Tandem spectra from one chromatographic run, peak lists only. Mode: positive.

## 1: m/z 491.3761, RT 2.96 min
491.3701:100 474.3151:73 362.1899:33 418.2491:27 482.8633:15 306.1224:11 456.3465:10 250.0613:6 456.3764:3 177.1117:3

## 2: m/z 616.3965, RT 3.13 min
616.3965:100 453.3557:13 392.2935:13 581.4108:10 343.1696:8 475.3732:7 225.1080:6 469.3499:5 425.3259:5 441.3296:4

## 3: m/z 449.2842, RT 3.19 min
367.2811:100 59.0621:59 389.2605:33 315.2277:11 307.2469:8 389.3282:7 408.3293:5 104.9904:5 366.1067:4

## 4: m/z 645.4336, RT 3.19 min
301.1401:100 367.2843:12 301.0725:3 482.3929:3 473.7753:2

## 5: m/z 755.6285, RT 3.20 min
755.6307:100 411.2449:6 59.0633:5 696.4030:4 411.3048:4 695.5339:3 184.0724:3 695.4929:3 719.5677:2 329.2368:2

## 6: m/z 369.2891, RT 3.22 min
324.3255:100 369.2886:69

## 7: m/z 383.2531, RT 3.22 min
323.2249:100 383.2534:35 301.1385:8 323.3142:3 324.2275:2 365.3235:2

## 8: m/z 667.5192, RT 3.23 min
667.5176:100 607.4998:29 323.2262:28 309.2122:12 552.5109:12 323.3135:3 383.2490:3 301.1407:1 351.3062:1 608.3513:1

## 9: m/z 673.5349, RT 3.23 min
673.5294:100 329.2418:84 367.2827:15 613.4982:12 638.4701:6 389.2631:5 400.2411:4 399.2365:4 484.3695:2 468.3803:2

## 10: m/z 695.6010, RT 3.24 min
351.3070:100 695.5978:45 580.5380:45 635.4000:9 350.3052:6 677.4816:4 677.4684:3 677.4380:3 678.4882:3 408.2567:3

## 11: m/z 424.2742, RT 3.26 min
323.2249:100 383.2484:10 424.2739:7 239.1471:6 364.2543:5 407.3294:4 383.2855:3

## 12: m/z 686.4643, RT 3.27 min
391.2841:100 686.4625:56 408.2975:43 279.1586:33 149.0226:32 205.0852:9 167.0327:7 221.1742:4 250.1774:4 651.4802:3

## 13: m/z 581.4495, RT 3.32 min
581.4517:100 302.1462:15 59.0625:12 303.1522:11 301.1409:11 400.3191:3 564.3802:1 521.2647:1 521.2100:1 521.3057:1

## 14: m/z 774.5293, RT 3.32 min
774.5284:100 756.5114:17 184.0730:12 738.4906:2 674.4390:1 413.2602:1 738.5149:1 408.2827:1 716.4520:1 716.4942:1

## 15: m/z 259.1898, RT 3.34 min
158.0111:100 98.9757:56 242.1726:15 217.1555:14 242.1366:13 199.0359:10 59.0612:9 159.0277:8 138.9684:7 139.9974:6

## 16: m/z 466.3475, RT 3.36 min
466.3507:100 408.2944:22 59.0628:20 449.3800:4 448.3176:3 449.1072:2 448.4067:2 406.3430:2 449.3976:1 449.3563:1

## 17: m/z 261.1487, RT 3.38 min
98.9736:100 159.9986:38 158.9945:27 99.9805:24 141.0075:22 160.0314:22 220.0706:18 88.1132:16 201.0643:16 159.0317:16

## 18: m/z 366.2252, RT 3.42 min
88.1125:100 279.0922:3

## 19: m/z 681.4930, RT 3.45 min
681.4943:100 672.9755:7 365.3008:4 177.1114:3 603.3881:3 621.3918:3 566.5081:3 664.4606:2 133.0822:2 561.3459:2

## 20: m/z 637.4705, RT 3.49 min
637.4626:100 628.9527:13 133.0855:5 629.4596:5 177.1123:3 89.0593:3 385.3673:2 496.4115:2 502.8087:2 635.9480:1

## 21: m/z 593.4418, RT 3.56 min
593.4409:100 584.9267:20 585.4286:8 133.0848:7 177.1089:4 89.0601:4 353.2201:3 265.1637:3 221.1371:2 199.1226:2

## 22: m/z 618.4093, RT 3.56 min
618.4132:100 350.1348:11 425.3303:7 359.1705:6 441.3218:5 184.0818:4 307.0872:4 441.3544:3 350.1573:3 583.4133:3

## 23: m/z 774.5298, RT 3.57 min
774.5261:100 756.5170:24 184.0720:11 738.5004:4 615.4890:1 633.4848:1 496.3046:1 413.2644:1 756.4491:1

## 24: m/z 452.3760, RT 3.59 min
435.3448:100 452.3790:61 343.3004:46 417.3408:17 239.1498:12 121.1023:7 59.0630:6 325.2874:4 361.3214:4 161.1338:4

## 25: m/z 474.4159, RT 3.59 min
474.4117:100 325.3094:52 362.1872:27 418.2527:23 414.2723:17 439.3394:12 306.1212:8 301.1446:4 250.0703:4 250.0510:3

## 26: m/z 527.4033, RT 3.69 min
527.4030:100 518.8876:36 133.0851:7 89.0600:6 384.2379:6 177.1093:5 519.3854:5 221.1369:3 510.3752:3 392.7423:3

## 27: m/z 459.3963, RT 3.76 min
459.3968:100 301.1380:36 59.0627:26 69.0460:19 399.3102:9 381.3103:7 184.0694:5 424.3215:5 410.3465:5 401.3558:5

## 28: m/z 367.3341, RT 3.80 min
88.1124:100 367.3335:77 89.1158:36 322.3146:6 301.1412:6 280.0990:5 213.1628:3 173.1324:3 147.1169:3 133.1014:3

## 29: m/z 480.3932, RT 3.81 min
480.3964:100 88.1117:54 89.1157:23 167.9920:17 439.3241:14 463.3793:13 439.3091:8 462.2564:8 391.2899:6 462.4159:5

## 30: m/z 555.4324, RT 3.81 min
555.4253:100 59.0623:21 520.3564:20 413.2692:20 538.4315:10 538.3411:9 537.4444:9 538.4002:7 197.0819:7 497.4018:6

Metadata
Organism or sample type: Mus musculus
This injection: material: macrophages; genotype: RAGE knockout; method: QTOF positive mode
Dataset: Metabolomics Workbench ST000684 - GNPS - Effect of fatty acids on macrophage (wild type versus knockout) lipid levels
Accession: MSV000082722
